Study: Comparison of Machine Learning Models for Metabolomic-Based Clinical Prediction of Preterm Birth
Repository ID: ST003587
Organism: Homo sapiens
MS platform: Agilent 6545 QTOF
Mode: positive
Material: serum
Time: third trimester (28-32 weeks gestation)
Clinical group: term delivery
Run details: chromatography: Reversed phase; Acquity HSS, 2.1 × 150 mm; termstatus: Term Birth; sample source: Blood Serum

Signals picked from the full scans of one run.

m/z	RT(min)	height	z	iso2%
260.113	1.04	2.7e3	-	-
240.084	1.04	2.7e3	-	-
127.047	1.04	2.0e3	-	-
159.027	1.04	1.9e3	-	-
232.118	1.04	1.7e3	-	-
190.107	1.04	1.1e3	-	-
140.031	1.04	8.1e2	-	-
173.042	1.04	8.0e2	-	-
129.065	1.04	7.1e2	-	-
72.081	1.04	2.7e3	-	-
220.117	1.04	1.8e3	-	-
175.048	1.04	1.3e3	-	-
217.068	1.04	1.2e3	-	-
229.118	1.04	1.2e3	-	-
205.048	1.04	6.9e2	-	-
108.044	1.04	6.4e2	-	-
192.086	1.05	1.6e3	-	-
223.082	1.05	1.1e3	-	-
217.118	1.05	7.5e2	-	-
130.049	1.05	3.7e3	-	-
234.066	1.05	1.8e3	-	-
172.097	1.05	1.1e3	-	-
249.036	1.05	7.5e2	-	-
213.036	1.06	1.2e3	-	-
244.078	1.06	6.1e2	-	-
202.107	1.06	1.4e3	-	-
205.067	1.06	8.9e2	-	-
184.058	1.06	6.9e2	-	-
294.153	1.06	6.5e2	-	-
188.093	1.07	9.9e2	-	-
243.083	1.09	5.7e2	-	-
154.047	1.11	2.5e3	-	-
90.091	1.11	8.3e2	-	-
100.075	1.11	7.4e2	-	-
86.096	1.12	1.3e3	-	-
229.067	1.14	4.0e3	-	-
261.022	1.14	2.1e3	-	-
153.065	1.14	1.2e3	-	-
89.071	1.15	8.3e2	-	-
224.936	1.15	6.3e2	-	-
172.956	1.16	7.1e2	-	-
131.929	1.16	1.4e3	-	-
223.049	1.16	1.3e3	-	-
98.984	1.16	1.1e3	-	-
81.009	1.16	9.8e2	-	-
120.014	1.17	8.8e2	-	-
209.060	1.17	2.2e3	-	-
182.950	1.17	9.7e2	-	-
94.017	1.17	6.4e2	-	-
156.036	1.18	1.4e3	-	-
188.102	1.18	7.3e2	-	-
238.013	1.19	2.3e3	-	-
202.059	1.19	6.2e2	-	-
103.022	1.19	2.6e3	-	-
193.997	1.19	1.5e3	-	-
158.051	1.19	1.1e3	-	-
112.530	1.20	3.6e3	-	-
188.000	1.20	1.2e3	-	-
104.039	1.20	1.6e3	-	-
194.555	1.20	6.1e2	-	-
215.069	1.21	2.0e3	-	-
86.517	1.22	1.7e3	-	-
113.030	1.22	1.1e3	-	-
157.083	1.22	8.7e2	-	-
85.498	1.22	6.2e2	-	-
114.024	1.22	1.1e3	-	-
270.106	1.22	6.7e2	-	-
269.054	1.23	4.4e3	1	-
89.507	1.23	1.6e3	-	-
136.048	1.23	1.3e3	-	-
286.043	1.23	9.6e2	-	-
158.962	1.23	9.6e2	-	-
132.003	1.23	9.2e2	-	-
191.971	1.23	7.4e2	-	-
192.979	1.24	3.2e3	-	-
94.504	1.24	1.4e3	-	-
132.987	1.24	9.8e2	-	-
158.046	1.24	8.2e2	-	-
137.019	1.24	9.0e2	-	-
313.079	1.25	1.6e3	-	-
221.032	1.25	3.6e3	1	-
196.042	1.25	1.3e3	-	-
156.063	1.25	1.1e3	-	-
111.020	1.25	7.6e2	-	-
250.092	1.25	7.6e2	-	-
333.044	1.25	6.5e2	-	-
188.060	1.25	6.3e2	-	-
299.028	1.26	2.3e3	-	-
219.083	1.26	1.8e3	-	-
140.031	1.26	1.2e3	-	-
208.067	1.26	8.0e2	-	-
391.075	1.26	7.5e2	-	-
126.026	1.26	7.3e2	-	-
205.067	1.26	3.7e3	1	-
148.096	1.26	2.1e3	-	-
194.618	1.26	2.1e3	2	-
110.070	1.26	1.5e3	-	-
246.097	1.26	1.5e3	-	-
227.102	1.26	1.3e3	-	-
284.169	1.26	1.1e3	-	-
147.076	1.26	1.1e3	-	-
126.065	1.26	1.0e3	-	-
315.000	1.26	8.7e2	-	-
224.089	1.26	8.4e2	-	-
212.089	1.26	7.7e2	-	-
184.107	1.26	7.6e2	-	-
251.043	1.26	6.8e2	-	-
236.112	1.26	6.7e2	-	-
252.987	1.26	6.2e2	-	-
112.050	1.26	6.2e2	-	-
147.043	1.27	4.1e3	1	-
186.112	1.27	3.6e3	-	-
216.097	1.27	2.6e3	-	-
172.096	1.27	2.3e3	-	-
191.019	1.27	2.3e3	-	-
388.228	1.27	2.3e3	1	-
203.138	1.27	2.2e3	-	-
234.097	1.27	2.1e3	1	-
100.075	1.27	2.1e3	-	-
128.070	1.27	2.0e3	-	-
227.138	1.27	2.0e3	-	-
176.091	1.27	2.0e3	-	-
187.107	1.27	2.0e3	-	-
254.123	1.27	1.9e3	-	-
259.128	1.27	1.7e3	-	-
146.091	1.27	1.5e3	-	-
240.083	1.27	1.4e3	-	-
219.100	1.27	1.3e3	-	-
288.145	1.27	1.3e3	-	-
312.110	1.27	1.3e3	-	-
146.081	1.27	1.3e3	-	-
200.125	1.27	1.3e3	-	-
172.133	1.27	1.2e3	-	-
337.062	1.27	1.2e3	-	-
216.122	1.27	1.2e3	-	-
297.179	1.27	1.2e3	-	-
234.132	1.27	1.1e3	-	-
156.102	1.27	1.1e3	-	-
293.169	1.27	1.0e3	-	-
230.063	1.27	1.0e3	-	-
315.190	1.27	1.0e3	-	-
214.142	1.27	1.0e3	-	-
359.044	1.27	9.8e2	-	-
162.075	1.27	9.8e2	-	-
250.127	1.27	8.1e2	-	-
174.077	1.27	8.1e2	-	-
245.074	1.27	8.0e2	-	-
146.117	1.27	7.9e2	-	-
201.122	1.27	7.3e2	-	-
261.112	1.27	7.3e2	-	-
282.118	1.27	7.2e2	-	-
84.044	1.27	7.2e2	-	-
276.106	1.27	7.1e2	-	-
245.151	1.27	6.9e2	-	-
190.143	1.27	6.1e2	-	-
323.169	1.27	6.0e2	-	-
339.138	1.27	5.9e2	-	-
230.108	1.27	5.8e2	-	-
149.011	1.27	5.7e2	-	-
91.054	1.27	4.1e3	1	-
113.107	1.27	4.1e3	-	-
190.107	1.27	4.0e3	1	-
153.040	1.27	3.9e3	-	-
95.048	1.27	3.6e3	-	-
213.123	1.27	3.5e3	-	-
318.118	1.27	3.3e3	1	-
124.086	1.27	3.2e3	-	-
158.117	1.27	2.9e3	-	-
344.132	1.27	2.7e3	1	-
144.101	1.27	2.4e3	-	-
174.150	1.27	2.3e3	-	-
208.153	1.27	2.2e3	-	-
138.090	1.27	2.1e3	-	-
287.649	1.27	2.1e3	-	-
204.064	1.27	2.0e3	-	-
104.052	1.27	2.0e3	-	-
110.059	1.27	1.9e3	-	-
302.120	1.27	1.8e3	-	-
299.195	1.27	1.7e3	1	-
153.064	1.27	1.7e3	-	-
214.107	1.27	1.7e3	-	-
160.106	1.27	1.6e3	-	-
152.031	1.27	1.5e3	-	-
267.058	1.27	1.4e3	-	-
226.106	1.27	1.4e3	-	-
242.101	1.27	1.4e3	-	-
204.123	1.27	1.4e3	-	-
198.112	1.27	1.3e3	-	-
210.111	1.27	1.2e3	-	-
228.122	1.27	1.2e3	-	-
318.078	1.27	1.2e3	-	-
114.054	1.27	1.1e3	-	-
102.055	1.27	1.1e3	-	-
248.112	1.27	1.1e3	-	-
154.084	1.27	1.0e3	-	-
190.053	1.27	9.6e2	-	-
275.121	1.27	9.6e2	-	-
231.047	1.27	9.5e2	-	-
225.123	1.27	9.4e2	-	-
206.102	1.27	9.4e2	-	-
